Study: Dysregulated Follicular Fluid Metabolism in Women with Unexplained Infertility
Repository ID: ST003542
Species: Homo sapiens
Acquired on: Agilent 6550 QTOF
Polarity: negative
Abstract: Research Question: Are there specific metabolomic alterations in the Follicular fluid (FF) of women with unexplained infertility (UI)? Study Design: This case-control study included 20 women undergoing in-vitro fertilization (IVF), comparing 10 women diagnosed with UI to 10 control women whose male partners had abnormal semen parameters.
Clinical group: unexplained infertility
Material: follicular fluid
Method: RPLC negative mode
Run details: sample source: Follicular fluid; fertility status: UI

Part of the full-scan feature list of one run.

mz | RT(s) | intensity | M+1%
262.991 | 498 | 2.0e3 | -
768.474 | 502 | 5.8e3 | 46
601.009 | 502 | 5.3e3 | -
427.272 | 502 | 5.3e3 | -
537.003 | 502 | 5.2e3 | -
482.995 | 502 | 5.0e3 | -
462.993 | 502 | 4.9e3 | -
567.002 | 502 | 4.6e3 | -
547.004 | 502 | 4.3e3 | -
581.005 | 502 | 4.2e3 | -
615.011 | 502 | 4.1e3 | -
561.005 | 502 | 4.1e3 | -
585.005 | 502 | 4.0e3 | -
502.996 | 502 | 3.9e3 | -
575.008 | 502 | 3.8e3 | -
641.013 | 502 | 3.7e3 | -
563.303 | 502 | 3.6e3 | -
559.003 | 502 | 3.6e3 | -
460.994 | 502 | 3.5e3 | -
790.459 | 502 | 3.3e3 | -
220.981 | 502 | 2.9e3 | -
316.987 | 502 | 2.6e3 | -
593.100 | 502 | 2.6e3 | -
651.107 | 502 | 2.5e3 | -
519.274 | 502 | 2.3e3 | -
543.291 | 502 | 2.0e3 | -
325.212 | 504 | 6.3e3 | -
784.470 | 504 | 6.2e3 | 46
415.241 | 504 | 5.6e3 | 36
494.998 | 504 | 5.0e3 | -
430.987 | 504 | 5.0e3 | -
465.267 | 504 | 4.8e3 | -
551.005 | 504 | 4.7e3 | -
579.008 | 504 | 4.5e3 | -
442.989 | 504 | 4.5e3 | -
631.080 | 504 | 4.4e3 | -
116.993 | 504 | 4.3e3 | -
553.000 | 504 | 4.3e3 | -
577.004 | 504 | 4.3e3 | -
623.010 | 504 | 3.9e3 | -
506.997 | 504 | 3.9e3 | -
593.008 | 504 | 3.8e3 | -
636.252 | 504 | 3.7e3 | -
645.015 | 504 | 3.6e3 | -
366.989 | 504 | 3.1e3 | -
638.249 | 504 | 2.7e3 | -
240.987 | 504 | 2.6e3 | -
417.211 | 504 | 2.6e3 | -
630.087 | 504 | 2.6e3 | -
727.301 | 504 | 2.6e3 | -
888.492 | 504 | 2.4e3 | -
741.317 | 504 | 2.4e3 | -
232.982 | 504 | 2.1e3 | -
569.267 | 504 | 2.0e3 | -
632.308 | 508 | 6.4e3 | -
587.004 | 508 | 5.4e3 | -
616.288 | 508 | 4.7e3 | -
480.991 | 508 | 4.6e3 | -
530.998 | 508 | 4.6e3 | -
549.072 | 508 | 4.0e3 | -
383.218 | 508 | 3.8e3 | -
625.013 | 508 | 3.5e3 | -
553.048 | 508 | 3.4e3 | -
343.222 | 508 | 2.9e3 | -
886.480 | 508 | 2.8e3 | -
699.016 | 508 | 2.3e3 | -
647.279 | 508 | 2.2e3 | -
547.057 | 512 | 4.0e3 | -
591.008 | 512 | 3.6e3 | -
643.014 | 512 | 3.6e3 | -
631.011 | 512 | 3.6e3 | -
627.014 | 512 | 3.5e3 | -
102.954 | 512 | 2.9e3 | -
433.218 | 512 | 2.4e3 | -
569.089 | 512 | 2.3e3 | -
591.069 | 512 | 2.3e3 | -
645.273 | 512 | 2.2e3 | -
609.061 | 514 | 5.8e3 | -
413.262 | 514 | 5.5e3 | -
720.105 | 514 | 5.3e3 | -
619.010 | 514 | 5.0e3 | -
633.012 | 514 | 3.9e3 | -
647.014 | 514 | 3.8e3 | -
657.011 | 514 | 3.5e3 | -
395.252 | 514 | 3.2e3 | -
659.014 | 514 | 3.2e3 | -
424.992 | 514 | 3.0e3 | -
589.072 | 514 | 3.0e3 | -
790.550 | 514 | 2.8e3 | -
384.224 | 514 | 2.6e3 | -
615.128 | 514 | 2.6e3 | -
630.076 | 514 | 2.3e3 | -
603.089 | 514 | 2.2e3 | -
209.114 | 514 | 2.1e3 | -
353.194 | 518 | 6.1e3 | -
599.070 | 518 | 5.6e3 | -
313.233 | 518 | 5.0e3 | -
599.006 | 518 | 4.5e3 | -
760.470 | 518 | 4.3e3 | -
643.094 | 518 | 4.0e3 | -
